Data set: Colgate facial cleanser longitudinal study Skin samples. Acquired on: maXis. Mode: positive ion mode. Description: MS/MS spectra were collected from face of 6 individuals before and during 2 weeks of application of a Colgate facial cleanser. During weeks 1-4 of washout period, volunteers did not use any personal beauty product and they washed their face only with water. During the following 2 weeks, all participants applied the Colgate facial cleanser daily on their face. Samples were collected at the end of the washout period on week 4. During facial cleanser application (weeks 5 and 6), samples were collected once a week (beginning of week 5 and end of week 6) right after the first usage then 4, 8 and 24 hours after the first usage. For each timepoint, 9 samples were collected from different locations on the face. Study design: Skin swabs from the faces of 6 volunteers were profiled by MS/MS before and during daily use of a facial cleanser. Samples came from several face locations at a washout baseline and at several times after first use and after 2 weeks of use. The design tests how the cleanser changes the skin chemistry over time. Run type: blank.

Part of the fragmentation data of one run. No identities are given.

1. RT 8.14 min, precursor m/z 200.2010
**big peaks [over 50%]** 200.200
**small peaks [up to 15%]** 173.133

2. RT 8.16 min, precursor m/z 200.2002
**big peaks [over 50%]** 200.204
**small peaks [up to 15%]** 124.079, 118.816

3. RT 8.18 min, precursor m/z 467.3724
**big peaks [over 50%]** 465.346, 239.178, 215.182, 209.122, 191.181, 173.134, 137.127
**mid-size peaks [15 to 50%]** 424.349, 407.329, 289.169, 208.108, 199.149, 179.181, 123.121, 111.086, 95.047, 93.068, 83.048

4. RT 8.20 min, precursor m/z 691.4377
**big peaks [over 50%]** 691.440
**mid-size peaks [15 to 50%]** 689.451
**small peaks [up to 15%]** 688.456, 673.457, 535.393, 505.358, 503.331, 437.214, 435.200, 415.210, 373.218, 233.113, 227.129, 211.099, 209.078, 205.086, 189.112, 172.109

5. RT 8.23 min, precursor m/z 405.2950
**big peaks [over 50%]** 405.299
**small peaks [up to 15%]** 397.268, 349.280, 325.284, 312.301, 311.160, 298.225, 266.183, 217.126, 205.122, 203.176, 201.162, 175.136, 149.058

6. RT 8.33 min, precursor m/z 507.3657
**big peaks [over 50%]** 507.365
**mid-size peaks [15 to 50%]** 505.386, 505.327, 363.182, 283.245, 229.204, 195.147, 109.064
**small peaks [up to 15%]** 491.372, 487.379, 370.333, 201.164, 195.101, 193.124, 149.092, 143.104, 111.043, 96.087

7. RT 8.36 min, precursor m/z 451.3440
**big peaks [over 50%]** 408.409, 197.127, 193.129, 188.093, 169.091, 143.076, 127.112, 123.118, 111.080, 97.069
**mid-size peaks [15 to 50%]** 436.357, 269.224, 215.176, 198.120, 139.113, 123.038, 109.063, 95.087

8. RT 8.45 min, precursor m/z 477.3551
**big peaks [over 50%]** 477.360
**small peaks [up to 15%]** 475.381, 461.332, 421.211, 361.194, 296.332, 223.131, 219.166, 203.191, 196.126, 194.087, 193.129, 180.110, 163.147, 150.135, 148.080, 121.065, 111.080

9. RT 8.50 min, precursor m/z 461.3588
**big peaks [over 50%]** 461.360
**mid-size peaks [15 to 50%]** 205.118
**small peaks [up to 15%]** 459.331, 444.282, 443.394, 423.355, 415.350, 413.381, 275.238, 206.122, 199.142, 167.057, 162.095, 161.137, 143.073, 136.084, 123.087, 107.087

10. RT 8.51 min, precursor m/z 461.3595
**big peaks [over 50%]** 461.362
**mid-size peaks [15 to 50%]** 459.339, 443.384
**small peaks [up to 15%]** 459.382, 444.388, 425.276, 413.346, 375.135, 355.305, 275.284, 270.192, 255.229, 205.123, 203.142, 183.072, 145.093, 125.058, 122.068

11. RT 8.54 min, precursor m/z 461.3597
**big peaks [over 50%]** 461.358, 459.347, 444.394, 443.386
**mid-size peaks [15 to 50%]** 423.326, 262.185, 257.209, 243.187, 217.198, 185.148, 183.144, 177.134, 176.144, 167.146, 153.097, 133.061, 115.081, 109.105

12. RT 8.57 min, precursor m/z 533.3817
**big peaks [over 50%]** 533.383
**small peaks [up to 15%]** 531.378, 516.405, 489.353, 472.366, 282.276, 278.173, 277.139, 262.252, 249.148, 249.128, 248.127, 238.148, 219.140, 199.114, 193.122, 165.090, 95.084

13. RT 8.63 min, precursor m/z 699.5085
**big peaks [over 50%]** 511.398, 415.231, 397.221, 227.129
**mid-size peaks [15 to 50%]** 697.553, 682.496, 681.488, 398.219, 262.251, 189.111, 171.101
**small peaks [up to 15%]** 697.426, 512.396, 416.226, 341.304, 263.260, 195.138, 109.101

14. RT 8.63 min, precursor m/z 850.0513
**big peaks [over 50%]** 807.998
**mid-size peaks [15 to 50%]** 850.055, 809.007, 675.970
**small peaks [up to 15%]** 847.560, 655.982, 591.307, 563.957, 360.923, 340.932, 339.938, 299.918, 245.934, 227.925, 179.109, 162.131, 155.990, 143.107

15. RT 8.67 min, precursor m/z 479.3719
**big peaks [over 50%]** 479.366, 477.360
**mid-size peaks [15 to 50%]** 477.301, 353.305, 297.253, 281.246, 235.125, 235.106, 193.124, 183.173, 179.109, 169.086, 147.114, 141.169, 137.136, 129.058, 99.043, 85.029

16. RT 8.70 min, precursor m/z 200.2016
**big peaks [over 50%]** 200.200
**small peaks [up to 15%]** 164.149

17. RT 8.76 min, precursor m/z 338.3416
**big peaks [over 50%]** 338.345
**small peaks [up to 15%]** 336.131, 335.992, 322.310, 321.237, 298.099, 263.169, 243.152, 193.156, 173.137, 138.134, 119.083, 108.086, 97.103, 95.088

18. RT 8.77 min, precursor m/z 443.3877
**big peaks [over 50%]** 443.394, 425.380
**mid-size peaks [15 to 50%]** 427.387, 426.382, 407.365, 403.363, 195.174, 191.178, 187.148, 177.164, 151.145, 137.133, 136.122, 135.118, 123.116, 109.103, 107.087, 95.085

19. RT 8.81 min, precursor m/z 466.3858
**big peaks [over 50%]** 209.147, 193.125, 151.073, 133.100, 125.063, 99.044, 95.088
**mid-size peaks [15 to 50%]** 449.376, 245.234, 187.109, 181.086, 176.115, 170.110, 135.072, 119.083, 111.080, 107.090, 105.070

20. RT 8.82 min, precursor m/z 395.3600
**big peaks [over 50%]** 395.364, 393.332, 139.110, 121.100
**mid-size peaks [15 to 50%]** 140.115, 113.095, 112.082, 111.076, 109.065, 95.086, 93.068
**small peaks [up to 15%]** 197.127, 175.149, 147.106, 143.111, 141.055, 128.146, 122.106

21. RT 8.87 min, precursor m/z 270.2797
**big peaks [over 50%]** 270.281
**mid-size peaks [15 to 50%]** 90.061
**small peaks [up to 15%]** 240.237, 147.120, 139.110

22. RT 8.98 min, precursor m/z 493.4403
**big peaks [over 50%]** 493.437
**mid-size peaks [15 to 50%]** 476.425, 475.418, 341.323, 275.238, 267.191, 217.193, 193.083, 192.178, 191.186, 189.168, 167.109, 121.065, 119.081, 107.082, 101.062, 95.084
**small peaks [up to 15%]** 125.060

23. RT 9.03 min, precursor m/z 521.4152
**big peaks [over 50%]** 521.422, 519.398, 237.155, 235.130, 209.122, 179.108, 161.100, 95.048
**mid-size peaks [15 to 50%]** 504.428, 236.134, 221.164, 207.144, 191.138, 191.105, 180.111, 123.074, 111.045, 95.089

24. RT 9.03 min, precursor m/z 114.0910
**big peaks [over 50%]** 114.091
**mid-size peaks [15 to 50%]** 114.033

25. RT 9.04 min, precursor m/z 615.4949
**big peaks [over 50%]** 615.494
**mid-size peaks [15 to 50%]** 411.361, 343.258
**small peaks [up to 15%]** 613.538, 599.485, 598.477, 597.480, 542.457, 523.446, 421.368, 361.237, 349.259, 327.237, 235.170, 175.135, 165.089, 117.088, 82.072

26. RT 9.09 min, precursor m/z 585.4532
**big peaks [over 50%]** 411.365
**mid-size peaks [15 to 50%]** 412.367
**small peaks [up to 15%]** 583.445, 423.365, 413.366, 329.225, 301.172, 301.143, 269.242, 255.238, 193.128, 177.119, 175.148, 175.118, 173.090, 163.117, 163.078, 107.087

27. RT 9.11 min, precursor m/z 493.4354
**big peaks [over 50%]** 493.440
**mid-size peaks [15 to 50%]** 476.437, 475.451, 277.195, 265.148, 227.140, 219.177, 183.097, 179.109, 177.112, 175.113, 147.115, 139.077, 121.100, 111.118, 98.984, 95.086, 93.069

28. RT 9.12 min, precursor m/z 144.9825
**big peaks [over 50%]** 144.981, 121.966
**small peaks [up to 15%]** 131.960, 103.956

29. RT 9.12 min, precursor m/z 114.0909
**big peaks [over 50%]** 114.091
**small peaks [up to 15%]** 113.104

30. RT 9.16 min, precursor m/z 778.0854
**big peaks [over 50%]** 693.998
**mid-size peaks [15 to 50%]** 778.076, 736.032, 311.150, 283.266
**small peaks [up to 15%]** 775.577, 737.049, 695.996, 694.994, 581.999, 561.977, 449.977, 429.962, 313.231, 279.197, 265.027, 233.178, 183.111

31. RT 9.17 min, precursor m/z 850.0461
**big peaks [over 50%]** 807.995
**mid-size peaks [15 to 50%]** 850.049, 809.000, 309.278
**small peaks [up to 15%]** 809.995, 675.967, 655.976, 563.971, 543.967, 431.946, 369.958, 319.936, 299.934, 248.926, 217.152, 203.128, 175.139, 153.095

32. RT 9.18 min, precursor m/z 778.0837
**big peaks [over 50%]** 693.987, 283.262, 255.232
**mid-size peaks [15 to 50%]** 778.082, 736.031, 694.985, 269.244, 259.170
**small peaks [up to 15%]** 775.533, 761.550, 637.462, 561.974, 523.359, 445.294, 333.207, 305.214, 298.924, 264.185

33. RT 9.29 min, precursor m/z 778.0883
**big peaks [over 50%]** 693.982
**mid-size peaks [15 to 50%]** 736.072, 736.029, 694.995, 283.261
**small peaks [up to 15%]** 775.541, 738.029, 561.961, 523.350, 449.975, 338.925, 255.223, 243.931, 231.181, 183.102, 175.135, 150.100, 101.097

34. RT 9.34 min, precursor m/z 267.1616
**big peaks [over 50%]** 267.165, 249.188, 249.145, 209.114, 175.150
**mid-size peaks [15 to 50%]** 251.166, 231.177, 231.142, 223.127, 111.079
**small peaks [up to 15%]** 170.125

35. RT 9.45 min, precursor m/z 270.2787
**big peaks [over 50%]** 270.276
**small peaks [up to 15%]** 253.220, 240.230, 217.121, 213.167, 213.096, 165.131, 137.128

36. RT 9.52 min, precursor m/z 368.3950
**big peaks [over 50%]** 351.258, 293.182, 291.186, 285.086, 274.235, 269.029, 174.100, 151.110, 94.079
**mid-size peaks [15 to 50%]** 366.373, 349.228, 327.749, 175.132, 148.115, 147.121, 126.095

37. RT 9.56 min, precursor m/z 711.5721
**big peaks [over 50%]** 711.581
**small peaks [up to 15%]** 709.615, 411.367, 399.217, 363.262, 279.204, 233.176, 228.203, 227.201, 221.135, 215.147, 203.180, 203.131, 165.097, 157.127, 151.083, 135.098, 117.090

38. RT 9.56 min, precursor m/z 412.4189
**big peaks [over 50%]** 412.418
**mid-size peaks [15 to 50%]** 410.446, 394.259, 269.186, 227.146, 119.089, 115.076, 111.114, 97.098
**small peaks [up to 15%]** 410.349, 395.247, 281.245, 259.114, 253.173, 233.244, 202.164, 149.101, 138.134

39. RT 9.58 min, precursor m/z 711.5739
**big peaks [over 50%]** 711.577
**small peaks [up to 15%]** 709.583, 675.505, 401.226, 349.262, 291.199, 284.261, 239.166, 233.171, 217.126, 211.145, 203.127, 175.130, 171.103, 167.104, 126.140, 117.094, 105.032

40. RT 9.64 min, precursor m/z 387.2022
**big peaks [over 50%]** 387.200
**mid-size peaks [15 to 50%]** 385.295, 385.255, 371.307, 239.177, 229.165, 201.169, 187.133
**small peaks [up to 15%]** 283.163

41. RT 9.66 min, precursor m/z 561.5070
**big peaks [over 50%]** 561.503, 228.206, 227.201
**mid-size peaks [15 to 50%]** 559.380, 310.306, 282.279, 259.243, 251.166, 209.142, 191.182, 187.150, 177.162, 164.159, 161.134, 159.114, 139.075, 98.095, 93.076

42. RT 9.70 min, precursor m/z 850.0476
**big peaks [over 50%]** 807.996
**mid-size peaks [15 to 50%]** 850.043, 809.006, 675.982
**small peaks [up to 15%]** 655.974, 583.985, 563.962, 543.950, 523.946, 471.964, 451.947, 431.938, 319.923, 283.263, 275.205, 249.150, 228.913, 175.131

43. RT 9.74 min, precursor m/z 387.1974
**big peaks [over 50%]** 387.197
**mid-size peaks [15 to 50%]** 371.218, 368.274, 341.180, 309.214, 183.138, 175.093, 111.079
**small peaks [up to 15%]** 171.202

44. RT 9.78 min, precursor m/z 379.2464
**big peaks [over 50%]** 379.246, 361.246
**mid-size peaks [15 to 50%]** 377.298, 343.216, 256.218, 252.173, 251.178, 249.157, 237.803, 223.132, 203.160, 191.109, 185.111, 184.123, 183.099, 171.120, 159.112, 119.088

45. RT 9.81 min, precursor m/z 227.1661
**big peaks [over 50%]** 209.150, 175.142
**mid-size peaks [15 to 50%]** 186.979, 95.051, 85.064

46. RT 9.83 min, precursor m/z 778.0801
**big peaks [over 50%]** 693.996
**mid-size peaks [15 to 50%]** 778.086, 736.051, 694.984, 561.973
**small peaks [up to 15%]** 737.063, 606.496, 523.409, 449.963, 431.307, 429.975, 409.947, 317.948, 281.240, 243.940, 207.102, 117.091, 115.075

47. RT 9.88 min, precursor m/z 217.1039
**big peaks [over 50%]** 217.103
**mid-size peaks [15 to 50%]** 198.188
**small peaks [up to 15%]** 121.098, 83.003

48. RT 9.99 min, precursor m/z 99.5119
**big peaks [over 50%]** 92.947, 90.951, 89.004
**mid-size peaks [15 to 50%]** 97.930

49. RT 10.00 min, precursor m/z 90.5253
**big peaks [over 50%]** 88.021
**mid-size peaks [15 to 50%]** 87.498, 87.001
